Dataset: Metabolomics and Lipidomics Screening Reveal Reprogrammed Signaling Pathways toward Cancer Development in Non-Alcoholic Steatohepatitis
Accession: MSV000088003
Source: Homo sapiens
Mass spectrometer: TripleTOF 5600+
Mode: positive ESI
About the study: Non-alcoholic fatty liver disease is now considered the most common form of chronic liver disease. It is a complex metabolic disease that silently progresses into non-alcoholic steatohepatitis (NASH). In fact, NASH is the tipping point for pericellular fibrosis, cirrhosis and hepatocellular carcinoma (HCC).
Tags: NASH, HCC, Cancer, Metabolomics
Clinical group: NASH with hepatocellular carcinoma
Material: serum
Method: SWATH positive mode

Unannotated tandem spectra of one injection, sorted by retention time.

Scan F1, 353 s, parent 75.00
51.0238 / 39
53.0012 / 148
53.0392 / 54
54.0354 / 33
55.0538 / 41
56.0508 / 160
57.0792 / 31
59.0497 / 999
60.0456 / 93
60.0806 / 47
61.0382 / 219
65.0390 / 68
69.0442 / 132
70.0652 / 54
72.0803 / 30

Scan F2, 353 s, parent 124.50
55.0537 / 120
56.0498 / 98
57.0689 / 61
58.0638 / 471
59.0486 / 424
59.0713 / 152
60.0470 / 59
65.0380 / 154
69.0701 / 63
70.0648 / 112
72.0810 / 108
73.0653 / 235
77.0376 / 132
81.0688 / 89
82.0637 / 69
84.0460 / 52
84.9635 / 61
86.0642 / 62
91.0549 / 121
100.0769 / 500
101.0607 / 153
103.0527 / 155
109.0108 / 83
109.0713 / 86
111.0386 / 70
114.0664 / 84
114.0868 / 64
115.0517 / 102
116.0695 / 96
118.0867 / 999
119.0874 / 144
120.0805 / 191
121.0276 / 105
121.0991 / 150
122.0289 / 63
122.0892 / 95

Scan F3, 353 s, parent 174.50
58.0637 / 61
59.0511 / 118
69.0691 / 87
70.0639 / 284
77.0374 / 116
79.0539 / 81
84.9583 / 53
86.0952 / 350
89.0600 / 94
91.0540 / 64
93.0695 / 73
103.0520 / 239
105.0684 / 343
106.0725 / 53
107.0469 / 57
112.0727 / 79
116.0696 / 75
118.0833 / 61
120.0797 / 999
121.0246 / 67
121.0827 / 87
127.1213 / 273
128.0594 / 53
132.1005 / 66
133.0631 / 488
135.0423 / 113
137.0833 / 75
138.0625 / 139
149.0227 / 117
155.1135 / 66
158.0808 / 88
162.1134 / 157
163.0392 / 71
163.0595 / 101
166.0851 / 78
170.0959 / 56

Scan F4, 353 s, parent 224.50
89.0597 / 163
93.0701 / 184
107.0762 / 154
121.0636 / 145
133.0870 / 168
136.0392 / 200
136.0723 / 154
138.0542 / 999
139.0615 / 169
149.0230 / 550
149.0610 / 150
153.0745 / 287
159.0642 / 240
159.0916 / 153
160.0739 / 868
161.0769 / 254
163.0955 / 359
165.0549 / 191
170.0820 / 164
173.1294 / 143
177.0557 / 145
177.1259 / 224
184.0891 / 139
191.0809 / 146
195.1208 / 547
198.0766 / 144
205.0997 / 220
205.1588 / 618
206.1634 / 161
209.0990 / 272
216.0743 / 161
217.1045 / 793
218.1293 / 376
219.1709 / 206
220.1232 / 181
220.1788 / 246

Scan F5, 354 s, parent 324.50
110.0711 / 679
112.8960 / 551
120.0812 / 252
133.0639 / 388
136.0795 / 230
138.0655 / 280
147.1127 / 258
151.0935 / 292
156.0764 / 328
161.0987 / 312
165.0610 / 284
173.0850 / 323
173.1292 / 335
180.0905 / 999
197.9302 / 475
203.0665 / 232
205.0799 / 233
241.9973 / 281
265.1454 / 241
273.1896 / 244
275.0984 / 270
292.1172 / 251
301.1420 / 442
302.1545 / 299
302.2090 / 585
303.1890 / 343
305.1225 / 285
305.1534 / 371
307.1229 / 330
307.1698 / 402
307.2515 / 230
308.1239 / 286
317.1167 / 365
319.1485 / 438
321.1157 / 868
322.1794 / 943

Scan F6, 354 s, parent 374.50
73.0455 / 216
112.8943 / 85
129.0509 / 97
147.0687 / 83
149.0229 / 478
150.0233 / 71
167.0354 / 88
199.9234 / 100
212.0959 / 84
226.0266 / 66
250.9675 / 104
259.1919 / 86
266.9994 / 638
267.9996 / 275
268.9947 / 167
279.1655 / 65
281.0518 / 118
284.0497 / 65
285.0045 / 74
333.1540 / 67
341.0860 / 107
341.1784 / 107
351.9242 / 82
353.1223 / 69
354.1633 / 74
355.0674 / 999
355.2634 / 111
356.0689 / 403
357.0680 / 317
363.1625 / 476
365.1562 / 74
365.1893 / 98
367.1271 / 83
371.1008 / 485
371.3178 / 99
372.0977 / 192

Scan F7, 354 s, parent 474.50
73.0449 / 116
147.0657 / 208
149.0571 / 89
159.0995 / 97
205.0839 / 71
207.0329 / 175
221.0836 / 258
223.0857 / 69
226.0263 / 75
281.0522 / 148
295.1000 / 216
324.9851 / 109
341.0197 / 999
342.0210 / 261
343.0183 / 275
369.1229 / 205
371.1180 / 88
429.0883 / 883
430.0917 / 352
431.0897 / 258
435.1713 / 113
443.1447 / 142
445.1212 / 953
446.1271 / 540
447.1189 / 236
448.1219 / 150
453.2058 / 80
459.1795 / 206
461.1602 / 202
462.1516 / 212
462.2699 / 98
463.1509 / 99
464.1413 / 81
464.2385 / 95
471.2083 / 418
472.2246 / 104

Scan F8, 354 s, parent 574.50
112.8958 / 701
114.8925 / 452
221.0879 / 454
222.0929 / 487
222.9845 / 279
223.0815 / 349
241.9963 / 363
281.0468 / 391
286.0072 / 316
295.1305 / 321
304.7568 / 326
313.2736 / 457
320.7126 / 673
355.0819 / 573
355.2006 / 352
369.1241 / 269
371.1210 / 360
404.6988 / 282
453.3802 / 398
520.3192 / 320
520.7993 / 426
533.1996 / 323
551.2320 / 658
552.2141 / 663
552.5048 / 329
553.2604 / 549
553.4763 / 330
555.2466 / 440
558.1741 / 441
558.2916 / 441
558.4077 / 441
565.3034 / 777
565.4934 / 999
566.2809 / 333
568.1776 / 337
572.3090 / 447

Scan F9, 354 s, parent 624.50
112.8957 / 76
147.0629 / 42
207.0294 / 37
221.0857 / 190
222.0802 / 75
223.0781 / 52
241.9952 / 34
266.9940 / 89
267.9967 / 39
281.0573 / 84
282.0540 / 69
283.0497 / 36
297.0854 / 37
323.1516 / 70
355.0686 / 850
356.0735 / 231
357.0668 / 140
358.0627 / 41
389.1044 / 34
400.9823 / 78
495.3735 / 38
603.2576 / 42
607.2233 / 42
607.5663 / 42
610.1836 / 999
610.8808 / 33
611.1865 / 721
612.1733 / 556
613.1824 / 440
613.3766 / 64
613.5648 / 85
614.1761 / 156
614.4852 / 43
615.1879 / 118
615.2715 / 43
621.3070 / 49

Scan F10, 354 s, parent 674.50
112.8941 / 192
114.8866 / 124
221.0839 / 204
223.0984 / 86
296.0968 / 99
304.7350 / 151
341.0164 / 388
342.0200 / 80
345.0222 / 106
355.0726 / 259
356.0670 / 258
357.0661 / 108
369.1105 / 110
395.2689 / 199
395.3273 / 85
395.9734 / 86
413.2608 / 87
415.8832 / 88
429.0883 / 999
430.0938 / 238
431.0672 / 135
475.0120 / 125
483.3618 / 95
634.6226 / 144
652.5457 / 221
653.5458 / 146
654.3764 / 147
656.3938 / 184
662.4282 / 148
664.4360 / 148
665.3282 / 111
665.4812 / 111
666.3360 / 111
670.6190 / 148
671.4144 / 281
672.5053 / 149

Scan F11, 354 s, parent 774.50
112.8948 / 251
114.8960 / 194
221.0948 / 134
281.0557 / 183
304.7470 / 126
481.3891 / 317
491.3960 / 160
495.4018 / 120
509.4186 / 225
524.4811 / 186
547.4990 / 127
551.4998 / 127
575.5366 / 216
577.5150 / 329
579.5350 / 372
646.4601 / 183
750.6478 / 148
751.6077 / 148
751.6619 / 148
752.2970 / 148
753.5447 / 149
753.6105 / 298
754.6356 / 696
758.2162 / 999
758.6084 / 149
759.2328 / 824
760.2117 / 149
762.2106 / 249
762.2523 / 376
763.2520 / 149
764.6744 / 199
766.6494 / 378
766.6832 / 150
768.7007 / 276
769.5894 / 250
772.5570 / 735

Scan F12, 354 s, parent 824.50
112.8974 / 391
114.8953 / 253
322.7176 / 158
355.0793 / 165
356.0821 / 165
496.5812 / 130
507.4468 / 263
511.3833 / 198
524.4798 / 134
535.4930 / 203
549.4602 / 137
551.5035 / 276
552.4999 / 550
563.4984 / 139
565.5097 / 278
577.5180 / 421
622.5773 / 146
626.4912 / 220
698.4750 / 584
786.5911 / 328
793.0206 / 165
804.7036 / 249
804.9039 / 249
807.4742 / 332
810.5671 / 166
810.6436 / 250
810.7200 / 166
810.9773 / 999
813.4565 / 167
814.4155 / 334
815.6532 / 250
818.6365 / 167
819.1780 / 167
819.2346 / 335
821.3986 / 251
822.7712 / 168

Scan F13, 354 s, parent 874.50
112.8931 / 556
114.8923 / 116
186.8246 / 42
211.0770 / 89
320.7216 / 55
498.5658 / 136
551.4946 / 430
565.5096 / 110
572.5200 / 219
577.5206 / 999
579.5266 / 852
591.5151 / 149
630.4741 / 307
644.4760 / 620
662.3991 / 157
686.4458 / 80
702.4368 / 405
714.4424 / 327
746.3785 / 584
750.3731 / 167
778.3214 / 341
811.4479 / 261
818.3294 / 175
822.3113 / 263
824.3112 / 351
850.7740 / 270
851.8079 / 357
852.8964 / 178
855.3563 / 179
856.3478 / 358
859.5164 / 179
860.3115 / 179
861.5629 / 179
865.7047 / 360
866.8122 / 270
872.6869 / 90

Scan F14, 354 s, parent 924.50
112.8941 / 82
240.1260 / 73
402.9279 / 71
497.2014 / 79
607.5621 / 145
611.2477 / 117
612.2238 / 116
644.4832 / 89
677.2158 / 214
723.2983 / 191
740.2836 / 999
741.2878 / 322
783.5838 / 131
852.2789 / 191
852.3057 / 138
854.3075 / 431
869.3407 / 838
870.3380 / 419
871.3177 / 333
888.2584 / 105
900.2308 / 247
906.2459 / 89
907.2576 / 302
908.2621 / 357
908.4102 / 142
909.1849 / 142
909.3042 / 142
909.4788 / 106
910.2980 / 715
911.1533 / 319
914.2507 / 249
915.9596 / 71
916.7804 / 71
918.2861 / 142
921.3400 / 285
922.0251 / 143

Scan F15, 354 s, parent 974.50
112.8963 / 59
241.9941 / 40
740.3368 / 284
741.2828 / 124
792.7700 / 55
802.3698 / 74
814.4839 / 56
816.3027 / 74
869.2277 / 57
869.3134 / 125
880.2808 / 87
927.3275 / 59
944.3690 / 584
945.3470 / 333
946.3698 / 332
947.3476 / 40
952.2526 / 20
966.3459 / 999
967.3354 / 897
968.3752 / 509
969.3840 / 81

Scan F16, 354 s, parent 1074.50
112.8944 / 555
114.8924 / 198
122.9213 / 34
218.0188 / 90
241.9921 / 144
841.5513 / 177
870.2856 / 90
1024.8779 / 195
1042.2483 / 197
1052.4309 / 198
1053.4437 / 297
1054.2734 / 396
1056.6226 / 198
1059.2454 / 298
1060.8730 / 99
1061.3790 / 298
1061.7793 / 398
1062.5249 / 398
1063.8383 / 597
1064.2637 / 650
1065.5192 / 199
1066.4506 / 199
1070.1848 / 299
1070.4528 / 499
1072.6764 / 200
1072.9076 / 999

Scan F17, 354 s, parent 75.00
52.0252 / 21
53.0026 / 219
53.0389 / 51
55.0153 / 40
55.0546 / 85
56.0506 / 186
57.0715 / 26
58.0286 / 117
59.0503 / 999
60.0484 / 110
61.0333 / 210
65.0387 / 48
69.0455 / 112
70.0667 / 25
72.0813 / 51
73.0676 / 25

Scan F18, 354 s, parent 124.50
51.0210 / 80
53.0374 / 57
55.0527 / 165
56.0495 / 194
58.0642 / 746
59.0474 / 347
59.0727 / 178
65.0377 / 306
69.0691 / 79
70.0648 / 181
72.0803 / 84
73.0640 / 243
77.0380 / 209
79.0525 / 96
80.0476 / 89
81.0704 / 108
84.0422 / 87
91.0533 / 153
92.0523 / 79
99.0785 / 52
100.0747 / 284
101.0614 / 78
103.0556 / 149
105.0690 / 53
107.0528 / 106
108.0751 / 139
109.0099 / 230
110.0679 / 54
114.0817 / 74
115.0521 / 92
118.0837 / 999
119.0868 / 104
120.0769 / 114
121.0271 / 161
121.0970 / 90
122.0921 / 124

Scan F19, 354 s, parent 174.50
55.0533 / 74
58.0641 / 103
59.0556 / 151
69.0688 / 196
70.0648 / 467
73.0647 / 73
77.0382 / 147
79.0536 / 138
86.0947 / 491
89.0569 / 93
91.0528 / 148
93.0647 / 86
103.0530 / 360
104.0553 / 73
105.0689 / 661
106.0731 / 95
107.0473 / 77
110.0698 / 86
112.0746 / 86
116.0704 / 110
120.0804 / 999
121.0331 / 61
121.0822 / 171
127.1227 / 294
132.0992 / 91
133.0637 / 680
134.0656 / 74
135.0447 / 216
137.0815 / 66
138.0634 / 173
149.0225 / 135
158.0840 / 74
159.0681 / 61
162.1107 / 102
163.0554 / 176
166.0856 / 118

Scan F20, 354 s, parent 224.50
69.0692 / 165
77.0378 / 163
89.0606 / 149
91.0539 / 161
93.0707 / 172
115.0546 / 161
117.0672 / 207
120.0812 / 144
129.0708 / 231
130.0724 / 146
133.0901 / 249
136.0402 / 198
138.0555 / 891
141.0024 / 164
145.1027 / 144
149.0234 / 721
153.0790 / 307
155.0726 / 140
159.0667 / 305
160.0767 / 915
163.0928 / 312
165.0554 / 234
173.1306 / 136
177.0581 / 221
177.1230 / 192
195.1277 / 364
198.0773 / 137
205.1601 / 999
209.1047 / 190
216.0715 / 249
217.1064 / 650
217.1634 / 139
218.1279 / 555
219.1740 / 218
220.1274 / 163
220.1816 / 428

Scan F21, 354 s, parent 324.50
110.0695 / 327
111.1170 / 352
112.8971 / 320
133.0963 / 230
151.0853 / 271
162.0906 / 225
166.0856 / 315
173.1234 / 248
174.9909 / 412
180.0823 / 507
187.1528 / 242
188.1143 / 303
189.1163 / 229
197.9224 / 298
199.1684 / 472
207.0646 / 254
226.0262 / 301
233.1015 / 288
261.1340 / 232
265.2552 / 323
293.8751 / 306
301.1410 / 637
302.1489 / 539
302.2123 / 656
303.1902 / 231
305.1195 / 542
307.1295 / 582
307.2551 / 507
313.1245 / 236
315.1024 / 511
317.1173 / 436
319.1271 / 218
320.1141 / 499
321.0991 / 497
321.1368 / 515
322.1768 / 999

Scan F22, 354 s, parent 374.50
73.0449 / 205
112.8941 / 121
114.8894 / 79
129.0555 / 77
149.0206 / 568
167.0344 / 135
178.0762 / 73
199.9245 / 165
202.0472 / 165
221.0822 / 72
226.0203 / 83
250.9764 / 87
259.1839 / 74
266.9999 / 999
268.0007 / 172
268.9919 / 142
281.0530 / 129
282.0574 / 98
321.1517 / 120
341.0901 / 102
351.0818 / 114
351.1624 / 109
351.9270 / 126
353.1578 / 104
353.3267 / 103
355.0704 / 940
356.0736 / 476
357.0673 / 297
358.0661 / 81
358.1664 / 115
363.1620 / 680
365.1811 / 93
367.1575 / 141
371.0996 / 658
371.1536 / 117
372.0968 / 154

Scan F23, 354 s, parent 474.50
73.0462 / 75
112.8959 / 63
147.0663 / 233
149.0462 / 112
207.0300 / 214
221.0852 / 195
240.1341 / 64
265.0273 / 64
281.0518 / 172
295.1109 / 116
324.1385 / 78
324.9851 / 71
326.1235 / 70
341.0198 / 999
342.0186 / 260
343.0239 / 206
369.1254 / 142
370.1235 / 113
429.0881 / 606
430.0978 / 176
431.0903 / 181
432.0976 / 72
434.0866 / 81
445.1204 / 903
446.1272 / 540
447.1198 / 282
448.1273 / 166
453.1922 / 143
455.2076 / 65
459.1767 / 154
460.1796 / 70
462.1382 / 173
463.1495 / 154
464.1525 / 155
471.1999 / 251
472.2048 / 166

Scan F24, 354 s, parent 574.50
112.8928 / 539
114.8901 / 317
175.1102 / 148
221.0876 / 626
222.0786 / 208
223.0821 / 417
281.0611 / 187
282.0397 / 141
284.0497 / 141
285.2029 / 283
297.2133 / 145
301.2923 / 220
313.2839 / 150
340.7050 / 155
355.0598 / 159
370.1259 / 322
372.1051 / 434
403.8753 / 168
534.2012 / 258
535.4258 / 194
550.5173 / 262
551.2441 / 197
551.4747 / 394
551.5742 / 262
554.2440 / 263
554.5034 / 329
555.1739 / 197
555.3417 / 263
558.2208 / 462
559.2490 / 999
560.2614 / 529
563.2336 / 199
565.2094 / 266
567.3281 / 466
567.5486 / 266
569.2320 / 600

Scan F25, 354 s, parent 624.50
112.8937 / 40
114.8921 / 65
147.0642 / 37
221.0834 / 271
222.0821 / 90
223.0857 / 60
266.9990 / 103
268.9967 / 49
281.0550 / 240
282.0632 / 106
295.1021 / 78
299.0641 / 78
313.2716 / 35
355.0695 / 668
356.0664 / 233
357.0662 / 190
369.1182 / 57
415.0254 / 51
577.5134 / 36
579.5375 / 133
601.5384 / 49
602.2036 / 49
603.4477 / 74
607.2357 / 74
607.2878 / 61
607.5508 / 37
609.2708 / 56
610.1912 / 999
611.1823 / 672
612.1904 / 454
612.4828 / 37
613.1902 / 205
614.1896 / 81
615.1470 / 37
615.1979 / 37
617.3871 / 156

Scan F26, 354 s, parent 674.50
112.8966 / 186
114.8946 / 80
207.0335 / 89
221.0835 / 342
242.0161 / 96
251.2283 / 78
281.0516 / 83
295.1100 / 160
308.7439 / 130
341.0207 / 552
342.0251 / 299
355.0703 / 611
355.2858 / 93
356.0786 / 282
409.3371 / 150
410.3320 / 75
422.6700 / 229
429.0894 / 999
430.0916 / 504
431.0910 / 361
432.0897 / 142
437.2967 / 78
449.3538 / 105
552.5298 / 145
568.5314 / 118
643.4439 / 94
648.5336 / 94
651.3558 / 191
652.3369 / 95
654.3837 / 126
655.3874 / 286
656.5494 / 95
657.3530 / 95
662.4572 / 159
662.5024 / 223
668.5705 / 160

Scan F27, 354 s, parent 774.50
112.8976 / 331
114.8944 / 150
221.0906 / 222
233.9879 / 98
281.0509 / 305
282.0468 / 108
341.0491 / 118
355.0675 / 303
430.0825 / 177
467.3675 / 346
483.3666 / 187
491.4054 / 142
493.4330 / 237
495.3934 / 215
503.1137 / 143
505.1430 / 144
516.6598 / 145
523.4874 / 146
577.5270 / 154
579.5401 / 180
583.7032 / 103
648.4652 / 108
749.6769 / 117
750.9922 / 409
758.2099 / 830
758.2661 / 562
758.4217 / 176
759.2366 / 999
760.2074 / 828
761.2245 / 294
762.2059 / 529
762.3626 / 176
763.5000 / 235
766.5992 / 295
769.6756 / 118
771.3181 / 355

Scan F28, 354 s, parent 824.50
112.8947 / 833
114.8880 / 345
211.0884 / 234
355.0728 / 606
357.0608 / 203
404.6902 / 431
420.6587 / 330
429.0915 / 999
509.3893 / 484
521.4570 / 245
536.5767 / 372
544.5587 / 250
547.4791 / 376
549.4836 / 380
552.5188 / 571
554.5599 / 378
578.5286 / 258
598.5288 / 524
607.5454 / 660
626.5018 / 536
628.4758 / 537
634.5087 / 540
670.4633 / 277
719.6345 / 431
726.4432 / 577
751.5922 / 441
777.5826 / 448
782.4457 / 300
797.4171 / 303
800.7985 / 455
802.0018 / 303
812.3912 / 611
812.6794 / 458
818.3618 / 613
820.7009 / 232
821.6940 / 614

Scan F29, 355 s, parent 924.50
112.8961 / 175
114.8899 / 135
241.9985 / 117
299.0787 / 87
373.1260 / 97
382.1704 / 86
383.1674 / 98
497.1951 / 84
585.1986 / 212
611.2355 / 281
612.2327 / 124
664.4251 / 97
677.2343 / 261
688.4304 / 99
722.2775 / 135
740.2824 / 999
741.2692 / 568
741.3372 / 207
742.2756 / 292
766.2903 / 104
852.3084 / 480
862.2967 / 110
869.3299 / 634
870.3172 / 578
871.3594 / 168
905.0889 / 113
906.2506 / 227
906.3129 / 113
907.2527 / 189
908.2429 / 152
908.7634 / 113
909.2917 / 114
910.2541 / 114
912.2833 / 114
918.4059 / 152
921.5586 / 76

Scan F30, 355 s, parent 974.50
112.8975 / 83
114.8916 / 31
274.0851 / 29
619.7474 / 57
740.2818 / 63
848.3575 / 67
870.3647 / 153
896.2861 / 69
924.4503 / 35
944.3480 / 285
945.3611 / 195
950.3318 / 35
953.4122 / 53
961.5400 / 54
963.6783 / 54
964.2658 / 54
965.4721 / 72
965.9856 / 54
966.3517 / 999
967.3447 / 883
968.3450 / 244
968.4188 / 54
969.3199 / 90
969.4958 / 36

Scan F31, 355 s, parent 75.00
53.0006 / 153
53.0364 / 43
55.0523 / 119
56.0483 / 135
57.0651 / 74
58.0269 / 34
59.0484 / 999
60.0429 / 103
60.0797 / 23
61.0241 / 122
61.0383 / 87
65.0387 / 39
66.0420 / 31
69.0430 / 183
70.0633 / 98
72.0451 / 25
72.0792 / 116
72.9975 / 25

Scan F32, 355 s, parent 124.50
55.0524 / 128
56.0494 / 77
58.0638 / 454
59.0467 / 318
59.0706 / 190
60.0442 / 44
65.0366 / 146
70.0630 / 107
73.0643 / 128
77.0356 / 135
79.0530 / 47
81.0691 / 45
84.0441 / 66
84.0779 / 49
85.0620 / 43
91.0517 / 143
92.0511 / 48
93.0539 / 72
95.0807 / 46
96.0600 / 114
100.0718 / 269
101.0594 / 45
103.0514 / 83
105.0697 / 48
108.0777 / 59
109.0112 / 98
114.0634 / 70
114.0901 / 84
115.0574 / 84
116.0694 / 91
118.0854 / 999
119.0892 / 101
120.0816 / 103
121.0265 / 142
121.0836 / 109
122.0989 / 69

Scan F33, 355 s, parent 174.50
58.0656 / 94
59.0566 / 113
69.0704 / 143
70.0654 / 329
77.0396 / 89
79.0557 / 108
84.9599 / 58
86.0971 / 314
89.0606 / 100
91.0540 / 141
93.0685 / 62
103.0548 / 251
105.0699 / 598
107.0500 / 55
112.0766 / 56
115.0574 / 58
116.0725 / 101
120.0809 / 999
121.0287 / 66
121.0836 / 129
127.1233 / 375
131.0487 / 75
132.1003 / 71
133.0650 / 761
134.0693 / 104
135.0453 / 234
137.0839 / 57
138.0640 / 189
145.0654 / 82
149.0235 / 162
156.1020 / 84
158.0836 / 114
162.1125 / 146
163.0562 / 171
166.0888 / 113
170.0984 / 64

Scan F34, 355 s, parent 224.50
77.0376 / 192
87.0428 / 126
91.0537 / 152
93.0676 / 132
103.0377 / 161
115.0535 / 185
121.0287 / 126
129.0674 / 122
132.0784 / 131
136.0376 / 245
138.0536 / 706
145.0984 / 161
146.0571 / 131
149.0232 / 467
153.0769 / 313
159.0679 / 331
160.0751 / 977
161.0832 / 200
163.0954 / 194
165.0553 / 346
177.0532 / 125
177.1229 / 177
195.1226 / 304
198.0767 / 263
203.1432 / 133
205.1586 / 999
206.1597 / 143
207.1763 / 125
209.1007 / 193
211.0983 / 139
217.1041 / 861
218.1259 / 439
219.1741 / 156
220.1167 / 153
220.1829 / 401
222.1125 / 125

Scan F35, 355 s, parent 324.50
110.0685 / 348
111.1152 / 309
112.8947 / 374
116.0724 / 252
120.0816 / 289
145.1014 / 353
149.0223 / 262
156.0771 / 243
173.0768 / 256
173.1270 / 308
180.0860 / 800
197.9248 / 618
199.1690 / 413
207.0704 / 307
209.0953 / 252
219.1113 / 260
251.1238 / 276
261.1523 / 298
279.1304 / 259
283.1576 / 409
287.2238 / 262
301.1279 / 999
302.1404 / 238
302.1642 / 255
302.2077 / 543
303.2053 / 236
305.1157 / 597
306.1238 / 305
307.1184 / 357
309.1382 / 374
315.1060 / 293
317.1073 / 642
320.1551 / 243
321.1100 / 558
321.9044 / 384
322.1738 / 719

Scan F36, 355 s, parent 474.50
73.0467 / 104
112.8937 / 64
147.0645 / 407
148.0652 / 89
149.0506 / 133
169.0891 / 62
207.0292 / 306
209.0314 / 66
221.0835 / 256
223.0793 / 170
224.0661 / 72
281.0516 / 199
282.0451 / 73
295.1059 / 179
297.0961 / 125
324.9883 / 161
341.0177 / 845
342.0218 / 423
343.0168 / 215
356.0682 / 64
369.1258 / 182
382.1660 / 66
429.0852 / 584
430.0926 / 186
431.0824 / 171
432.0856 / 95
435.1721 / 86
444.1382 / 145
445.1171 / 999
446.1236 / 302
447.1197 / 215
448.1228 / 149
459.1804 / 150
462.1417 / 213
471.2079 / 210
472.2025 / 68

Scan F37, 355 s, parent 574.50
73.0486 / 199
112.8935 / 658
114.8904 / 581
127.1451 / 231
135.0872 / 238
145.1099 / 185
148.0636 / 374
152.0693 / 253
179.1358 / 617
198.9697 / 289
211.1075 / 595
212.8346 / 224
221.0851 / 999
222.0851 / 306
246.7845 / 322
266.9933 / 253
281.0513 / 172
291.2322 / 175
295.1957 / 264
297.0986 / 353
313.2763 / 181
322.7173 / 276
354.6894 / 193
370.1201 / 197
537.1750 / 237
552.2040 / 241
553.2385 / 361
556.2335 / 483
556.3500 / 362
557.3365 / 363
558.2637 / 363
559.1783 / 363
568.5713 / 488
569.3292 / 367
569.5145 / 611
571.0254 / 490

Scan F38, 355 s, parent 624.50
112.8943 / 50
147.0657 / 31
221.0826 / 73
224.0780 / 23
266.9991 / 77
281.0480 / 122
283.0578 / 37
295.1059 / 51
296.1031 / 24
355.0704 / 442
355.2896 / 24
356.0732 / 114
357.0700 / 104
369.1155 / 24
371.1126 / 43
400.9876 / 41
416.0355 / 48
496.5996 / 35
577.1396 / 38
600.3792 / 35
606.5455 / 43
609.3493 / 32
609.5407 / 47
610.1786 / 999
610.2778 / 31
610.4374 / 59
611.1874 / 500
612.1846 / 360
613.1495 / 31
613.1843 / 125
613.2320 / 59
614.1884 / 160
615.3905 / 35
616.1976 / 23
617.3957 / 101
618.2888 / 23

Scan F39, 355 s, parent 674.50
112.8950 / 190
147.0643 / 75
221.0869 / 323
222.0910 / 174
241.9982 / 145
266.9987 / 177
286.7645 / 78
295.1229 / 80
296.1063 / 133
299.0808 / 80
304.7397 / 215
341.0274 / 445
342.0204 / 272
355.0692 / 322
355.1577 / 116
357.0623 / 132
400.9794 / 93
427.7394 / 96
429.0884 / 999
430.0930 / 240
431.0872 / 96
434.9192 / 97
652.3183 / 79
654.1519 / 158
654.3903 / 158
655.3699 / 119
656.4945 / 79
656.5705 / 119
657.2220 / 119
657.3524 / 119
657.4610 / 119
659.6536 / 79
660.2703 / 159
663.4529 / 159
667.2122 / 159
670.3165 / 160

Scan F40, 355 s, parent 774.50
112.8918 / 470
114.8887 / 264
219.0268 / 114
221.0839 / 116
226.0242 / 176
281.0536 / 479
304.7393 / 135
320.7111 / 139
338.6900 / 285
375.9106 / 150
430.0900 / 243
465.3504 / 167
467.3654 / 253
481.3607 / 226
493.3917 / 172
495.4171 / 287
503.1026 / 233
520.5668 / 118
578.5519 / 496
584.5457 / 187
648.4503 / 131
667.6938 / 133
676.8698 / 268
750.5853 / 212
752.6047 / 107
758.2206 / 999
758.3705 / 355
758.5261 / 284
758.8372 / 284
759.2341 / 854
760.1902 / 250
760.2539 / 355
761.2222 / 965
762.2684 / 214
764.6493 / 428
769.6713 / 216
